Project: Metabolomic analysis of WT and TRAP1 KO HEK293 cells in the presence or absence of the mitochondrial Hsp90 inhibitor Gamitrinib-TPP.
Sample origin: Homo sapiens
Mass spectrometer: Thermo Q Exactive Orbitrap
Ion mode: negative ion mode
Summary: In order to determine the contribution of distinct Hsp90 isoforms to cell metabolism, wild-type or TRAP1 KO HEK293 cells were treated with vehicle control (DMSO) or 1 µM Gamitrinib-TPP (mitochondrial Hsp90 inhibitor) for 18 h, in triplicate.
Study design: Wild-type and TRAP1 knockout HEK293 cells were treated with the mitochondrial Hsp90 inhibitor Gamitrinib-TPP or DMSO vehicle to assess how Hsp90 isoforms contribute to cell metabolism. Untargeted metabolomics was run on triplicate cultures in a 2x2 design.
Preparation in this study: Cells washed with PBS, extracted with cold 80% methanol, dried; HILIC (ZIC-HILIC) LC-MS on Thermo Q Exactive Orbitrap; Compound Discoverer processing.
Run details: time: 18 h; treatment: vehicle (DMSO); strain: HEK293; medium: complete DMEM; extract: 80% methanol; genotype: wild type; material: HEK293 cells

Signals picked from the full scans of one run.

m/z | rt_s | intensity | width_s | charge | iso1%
191.020 | 915 | 5.0e7 | 26 | 1 | 7
173.009 | 915 | 1.8e6 | 16 | 1 | 7
372.971 | 915 | 9.4e5 | 25 | 1 | 15
129.019 | 915 | 7.2e5 | 18 | 1 | 5
338.989 | 917 | 7.4e5 | 39 | 1 | 7
89.024 | 923 | 3.5e6 | 17 | - | -
96.970 | 927 | 3.1e6 | 11 | - | -
141.017 | 932 | 5.2e6 | 35 | - | -
304.079 | 936 | 1.4e6 | 14 | 1 | 11
422.088 | 936 | 6.1e5 | 16 | 1 | 15
89.025 | 937 | 3.4e6 | 12 | - | -
252.924 | 946 | 2.3e6 | 58 | - | -
234.914 | 948 | 1.1e6 | 58 | - | -
330.902 | 948 | 8.5e5 | 54 | 1 | 16
312.891 | 948 | 6.8e5 | 55 | - | -
521.984 | 952 | 6.5e5 | 20 | 1 | 10
89.024 | 961 | 3.4e6 | 13 | - | -
141.017 | 966 | 5.4e6 | 51 | - | -
248.024 | 975 | 2.3e6 | 24 | - | -
204.034 | 975 | 9.6e5 | 25 | 1 | 8
89.024 | 977 | 3.6e6 | 16 | - | -
208.935 | 985 | 1.2e6 | 72 | - | -
210.932 | 985 | 5.3e5 | 71 | - | -
319.064 | 986 | 1.0e6 | 33 | - | -
145.098 | 987 | 4.3e6 | 29 | 1 | 7
141.017 | 1000 | 5.3e6 | 20 | - | -
89.024 | 1002 | 3.4e6 | 22 | - | -
94.981 | 1003 | 4.8e5 | 364 | - | -
89.024 | 1021 | 3.5e6 | 13 | - | -
173.104 | 1021 | 2.9e6 | 27 | 1 | 7
172.958 | 1025 | 4.7e6 | 123 | - | -
155.002 | 1030 | 4.2e6 | 386 | - | -
89.025 | 1032 | 3.4e6 | 22 | - | -
116.929 | 1037 | 1.6e6 | 109 | - | -
272.883 | 1046 | 1.5e6 | 79 | - | -
114.020 | 1046 | 6.7e5 | 233 | - | -
166.994 | 1047 | 1.0e6 | 108 | - | -
320.063 | 1049 | 1.7e7 | 17 | 1 | 12
302.052 | 1049 | 4.6e6 | 17 | 1 | 12
342.044 | 1049 | 8.6e5 | 17 | 1 | 12
87.020 | 1049 | 5.0e5 | 435 | - | -
194.906 | 1050 | 6.8e6 | 114 | - | -
195.906 | 1050 | 1.0e6 | 114 | - | -
89.025 | 1054 | 3.6e6 | 16 | - | -
127.015 | 1067 | 9.8e5 | 341 | - | -
141.017 | 1078 | 6.1e6 | 72 | - | -
121.031 | 1104 | 5.1e5 | 450 | - | -
406.903 | 1109 | 6.8e5 | 110 | 1 | 22
135.945 | 1111 | 5.0e5 | 81 | - | -
89.025 | 1113 | 3.6e6 | 11 | - | -
89.025 | 1128 | 3.5e6 | 19 | - | -
172.958 | 1134 | 4.7e6 | 89 | - | -
89.025 | 1134 | 3.6e6 | 9 | - | -
173.958 | 1134 | 4.8e5 | 189 | - | -
221.025 | 1136 | 9.0e5 | 164 | 1 | 7
141.017 | 1137 | 6.6e6 | 36 | - | -
232.925 | 1138 | 6.8e5 | 85 | - | -
99.006 | 1138 | 5.0e5 | 358 | - | -
133.014 | 1181 | 1.1e6 | 4 | - | -
133.014 | 1191 | 9.1e5 | 12 | 1 | 4
117.020 | 1191 | 9.0e5 | 12 | - | -
98.025 | 1206 | 5.2e5 | 15 | - | -
75.009 | 1214 | 6.1e5 | 14 | 1 | 3
141.017 | 1224 | 6.4e5 | 16 | - | -
155.002 | 1229 | 7.4e5 | 19 | - | -
141.017 | 1229 | 6.7e5 | 5 | - | -
165.986 | 1230 | 1.4e6 | 25 | 1 | 3
196.984 | 1232 | 7.0e5 | 32 | 1 | 4
349.979 | 1233 | 7.3e5 | 23 | 1 | 8
83.025 | 1235 | 1.2e6 | 5 | - | -
98.025 | 1239 | 1.1e6 | 37 | - | -
141.017 | 1241 | 9.0e5 | 15 | - | -
96.970 | 1246 | 5.6e5 | 33 | - | -
141.017 | 1254 | 1.4e6 | 10 | - | -
119.035 | 1258 | 1.4e6 | 35 | 1 | 5
242.985 | 1258 | 1.2e6 | 50 | 1 | 6
349.978 | 1262 | 1.5e7 | 14 | 1 | 7
384.972 | 1262 | 6.2e6 | 25 | - | -
126.965 | 1262 | 2.3e6 | 11 | - | -
145.963 | 1262 | 1.0e6 | 7 | - | -
165.986 | 1263 | 2.7e7 | 14 | - | -
196.984 | 1263 | 1.7e7 | 14 | - | -
98.025 | 1263 | 1.0e7 | 16 | 1 | 5
75.009 | 1263 | 3.6e6 | 16 | - | -
84.009 | 1263 | 2.3e6 | 16 | - | -
96.009 | 1263 | 2.0e6 | 16 | - | -
102.020 | 1263 | 1.9e6 | 16 | - | -
117.019 | 1263 | 1.3e6 | 16 | - | -
362.970 | 1263 | 1.1e6 | 11 | - | -
72.993 | 1263 | 9.7e5 | 16 | - | -
88.004 | 1263 | 9.6e5 | 16 | - | -
100.004 | 1263 | 9.2e5 | 14 | - | -
132.030 | 1263 | 8.6e5 | 16 | - | -
97.004 | 1263 | 7.9e5 | 16 | - | -
80.002 | 1263 | 7.1e5 | 14 | - | -
72.009 | 1263 | 6.6e5 | 16 | - | -
182.964 | 1263 | 6.4e5 | 11 | - | -
117.031 | 1263 | 6.2e5 | 14 | - | -
94.005 | 1263 | 6.2e5 | 16 | - | -
90.020 | 1263 | 5.8e5 | 16 | - | -
118.005 | 1263 | 5.5e5 | 14 | - | -
130.051 | 1263 | 5.0e5 | 14 | - | -
415.970 | 1263 | 4.8e5 | 7 | - | -
83.025 | 1264 | 2.8e7 | 7 | - | -
99.020 | 1264 | 3.0e6 | 16 | - | -
114.020 | 1264 | 2.7e6 | 16 | - | -
108.020 | 1264 | 2.5e6 | 14 | 1 | 6
246.981 | 1264 | 2.2e6 | 10 | - | -
168.989 | 1264 | 2.0e6 | 17 | - | -
120.020 | 1264 | 1.9e6 | 14 | - | -
451.975 | 1264 | 1.5e6 | 11 | - | -
74.025 | 1264 | 1.5e6 | 16 | - | -
346.975 | 1264 | 1.4e6 | 13 | - | -
129.031 | 1264 | 1.4e6 | 16 | - | -
153.031 | 1264 | 1.1e6 | 14 | - | -
127.015 | 1264 | 1.0e6 | 16 | - | -
124.015 | 1264 | 8.8e5 | 14 | - | -
115.015 | 1264 | 7.7e5 | 16 | - | -
109.004 | 1264 | 6.6e5 | 14 | - | -
139.015 | 1264 | 6.3e5 | 14 | - | -
131.046 | 1264 | 5.8e5 | 7 | - | -
171.041 | 1264 | 5.3e5 | 14 | - | -
136.015 | 1264 | 5.1e5 | 14 | - | -
97.041 | 1265 | 7.2e6 | 14 | - | -
113.036 | 1265 | 5.5e6 | 16 | 1 | 5
122.036 | 1265 | 4.8e6 | 14 | 1 | 8
111.020 | 1265 | 4.6e6 | 14 | - | -
90.010 | 1265 | 1.7e6 | 14 | - | -
87.009 | 1265 | 9.5e5 | 16 | - | -
147.031 | 1265 | 8.6e5 | 14 | - | -
100.041 | 1265 | 7.4e5 | 14 | - | -
89.015 | 1265 | 5.6e5 | 14 | - | -
128.047 | 1265 | 5.3e5 | 14 | - | -
385.975 | 1265 | 5.1e5 | 25 | - | -
137.036 | 1266 | 4.7e6 | 14 | 1 | 7
110.036 | 1266 | 4.0e6 | 14 | 1 | 5
179.058 | 1266 | 1.8e6 | 14 | - | -
143.046 | 1266 | 1.2e6 | 14 | - | -
176.047 | 1266 | 1.0e6 | 14 | - | -
156.042 | 1266 | 9.4e5 | 14 | - | -
165.042 | 1266 | 9.2e5 | 14 | - | -
157.062 | 1266 | 7.5e5 | 14 | - | -
162.031 | 1266 | 7.2e5 | 14 | - | -
142.062 | 1266 | 5.7e5 | 14 | - | -
85.041 | 1266 | 4.8e5 | 14 | - | -
136.052 | 1268 | 9.7e6 | 14 | 1 | 7
134.036 | 1268 | 7.1e6 | 14 | 1 | 7
125.036 | 1268 | 6.2e6 | 14 | 1 | 6
140.047 | 1268 | 4.0e6 | 14 | 1 | 7
139.051 | 1268 | 3.8e6 | 14 | 1 | 7
164.047 | 1268 | 3.1e6 | 14 | 1 | 8
166.062 | 1268 | 2.8e6 | 14 | 1 | 8
138.031 | 1268 | 2.7e6 | 14 | 1 | 6
149.047 | 1268 | 2.4e6 | 14 | - | -
169.062 | 1268 | 2.2e6 | 14 | 1 | 8
119.025 | 1268 | 2.1e6 | 14 | - | -
161.047 | 1268 | 1.9e6 | 14 | - | -
151.051 | 1268 | 1.9e6 | 14 | - | -
146.036 | 1268 | 1.7e6 | 14 | - | -
112.041 | 1268 | 1.5e6 | 14 | - | -
137.047 | 1268 | 1.2e6 | 14 | - | -
182.057 | 1268 | 1.2e6 | 14 | - | -
180.042 | 1268 | 1.1e6 | 14 | - | -
149.036 | 1268 | 9.9e5 | 14 | - | -
167.046 | 1268 | 9.8e5 | 14 | - | -
194.057 | 1268 | 9.4e5 | 14 | - | -
170.057 | 1268 | 9.3e5 | 14 | - | -
208.073 | 1268 | 8.7e5 | 14 | - | -
132.020 | 1268 | 8.5e5 | 14 | - | -
167.057 | 1268 | 8.1e5 | 14 | - | -
112.052 | 1268 | 7.6e5 | 14 | - | -
177.042 | 1268 | 7.2e5 | 13 | - | -
181.073 | 1268 | 6.9e5 | 14 | - | -
153.067 | 1268 | 6.3e5 | 14 | - | -
221.068 | 1268 | 5.3e5 | 14 | - | -
80.026 | 1268 | 4.9e5 | 14 | - | -
92.026 | 1269 | 6.0e6 | 16 | - | -
107.025 | 1269 | 4.8e6 | 14 | - | -
152.047 | 1269 | 4.3e6 | 14 | 1 | 6
128.035 | 1269 | 3.3e6 | 16 | 1 | 6
86.025 | 1269 | 3.1e6 | 16 | - | -
127.051 | 1269 | 3.0e6 | 14 | - | -
154.062 | 1269 | 2.5e6 | 14 | 1 | 6
155.046 | 1269 | 2.2e6 | 14 | - | -
141.031 | 1269 | 2.2e6 | 14 | - | -
116.035 | 1269 | 2.0e6 | 16 | - | -
123.020 | 1269 | 1.8e6 | 14 | - | -
150.031 | 1269 | 1.8e6 | 14 | 1 | 10
104.026 | 1269 | 1.4e6 | 14 | - | -
110.025 | 1269 | 1.3e6 | 14 | - | -
135.031 | 1269 | 1.3e6 | 14 | - | -
101.036 | 1269 | 1.2e6 | 16 | - | -
84.028 | 1269 | 1.1e6 | 16 | - | -
111.056 | 1269 | 9.7e5 | 14 | - | -
89.025 | 1269 | 9.6e5 | 18 | - | -
87.020 | 1269 | 8.5e5 | 16 | - | -
112.004 | 1269 | 7.8e5 | 16 | - | -
94.030 | 1269 | 7.3e5 | 14 | - | -
196.073 | 1269 | 7.0e5 | 14 | - | -
131.046 | 1269 | 6.3e5 | 8 | - | -
209.068 | 1269 | 6.0e5 | 14 | - | -
184.073 | 1269 | 5.9e5 | 14 | - | -
94.041 | 1269 | 5.3e5 | 14 | - | -
144.030 | 1269 | 5.1e5 | 16 | - | -
154.026 | 1269 | 5.0e5 | 14 | - | -
101.024 | 1269 | 4.9e5 | 14 | - | -
189.042 | 1269 | 4.9e5 | 13 | - | -
95.025 | 1270 | 5.2e6 | 14 | - | -
135.020 | 1270 | 2.7e6 | 13 | 1 | 6
82.030 | 1270 | 2.6e6 | 14 | - | -
93.009 | 1270 | 2.2e6 | 14 | - | -
126.031 | 1270 | 2.1e6 | 14 | - | -
115.051 | 1270 | 2.0e6 | 14 | - | -
98.036 | 1270 | 1.3e6 | 16 | - | -
126.020 | 1270 | 1.1e6 | 16 | - | -
168.042 | 1270 | 9.7e5 | 14 | - | -
79.030 | 1270 | 6.7e5 | 14 | - | -
84.020 | 1270 | 5.0e5 | 16 | - | -
96.020 | 1270 | 4.8e5 | 16 | - | -
112.999 | 1271 | 1.0e6 | 16 | - | -
117.021 | 1271 | 7.1e5 | 14 | - | -
143.037 | 1271 | 5.4e5 | 14 | - | -
223.084 | 1274 | 5.8e5 | 14 | - | -
185.083 | 1274 | 5.3e5 | 5 | - | -
